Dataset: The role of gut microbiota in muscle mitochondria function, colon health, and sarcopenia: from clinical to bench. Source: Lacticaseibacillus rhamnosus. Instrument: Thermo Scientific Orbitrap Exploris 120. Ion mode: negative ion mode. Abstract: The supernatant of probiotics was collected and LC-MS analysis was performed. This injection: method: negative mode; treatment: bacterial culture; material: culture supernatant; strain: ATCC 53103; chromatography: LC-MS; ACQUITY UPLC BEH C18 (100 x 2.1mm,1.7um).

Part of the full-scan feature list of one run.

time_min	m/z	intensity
3.16	249.1	7.7e4
3.16	211.1	7.5e4
3.16	126.1	6.8e4
3.16	505.2	6.8e4
3.16	314.2	6.4e4
3.16	445.2	4.5e4
3.16	368.1	3.5e4
3.17	105.0	1.5e6
3.17	349.2	1.3e6
3.17	580.3	9.7e5
3.17	584.3	7.4e5
3.17	133.1	7.2e5
3.17	610.3	4.5e5
3.17	341.2	4.1e5
3.17	487.3	4.0e5
3.17	331.2	3.4e5
3.17	339.1	3.0e5
3.17	152.0	2.2e5
3.17	375.2	2.1e5
3.17	279.0	1.7e5
3.17	132.0	1.6e5
3.17	318.1	1.5e5
3.17	206.1	1.4e5
3.17	223.0	1.2e5
3.17	323.1	1.1e5
3.17	532.2	9.7e4
3.17	452.2	9.5e4
3.17	392.2	8.6e4
3.17	248.1	7.0e4
3.17	1122.6	5.7e4
3.17	369.2	4.4e4
3.17	208.1	2.9e4
3.18	506.2	1.1e6
3.18	343.1	6.5e5
3.18	770.4	2.6e5
3.18	632.3	6.1e4
3.19	196.1	9.5e5
3.19	672.3	9.4e5
3.19	301.2	7.1e5
3.19	256.1	5.4e5
3.19	749.4	4.3e5
3.19	420.2	4.2e5
3.19	500.2	3.6e5
3.19	198.1	2.9e5
3.19	513.3	2.9e5
3.19	315.2	2.8e5
3.19	313.1	2.5e5
3.19	601.3	2.4e5
3.19	655.3	2.1e5
3.19	671.3	1.9e5
3.19	190.1	1.8e5
3.19	232.1	1.8e5
3.19	389.2	1.7e5
3.19	561.3	1.6e5
3.19	402.2	1.2e5
3.19	170.1	1.1e5
3.19	145.1	9.9e4
3.19	154.1	9.7e4
3.19	879.4	9.1e4
3.19	780.4	6.6e4
3.19	625.3	5.8e4
3.19	808.4	5.2e4
3.20	182.1	1.5e6
3.20	228.1	7.8e5
3.20	219.1	6.6e5
3.20	558.3	6.5e4
3.20	361.2	6.4e4
3.20	431.2	4.8e4
3.21	163.1	5.3e5
3.22	596.3	9.6e5
3.22	477.2	7.6e5
3.22	439.2	6.8e5
3.22	155.0	6.2e5
3.22	726.4	5.9e5
3.22	519.2	5.2e5
3.22	453.2	5.1e5
3.22	213.1	4.3e5
3.22	582.3	4.0e5
3.22	377.1	3.3e5
3.22	651.3	3.3e5
3.22	366.1	2.6e5
3.22	300.2	2.3e5
3.22	121.0	1.8e5
3.22	432.2	1.8e5
3.22	467.2	1.5e5
3.22	285.1	1.3e5
3.22	401.1	1.2e5
3.22	204.1	1.2e5
3.22	546.2	1.2e5
3.22	681.4	1.1e5
3.22	461.1	1.1e5
3.22	123.1	1.1e5
3.22	118.1	1.1e5
3.22	409.2	9.4e4
3.22	109.0	7.8e4
3.22	569.3	7.1e4
3.22	96.0	7.0e4
3.22	495.2	5.5e4
3.22	492.2	4.6e4
3.22	560.2	3.5e4
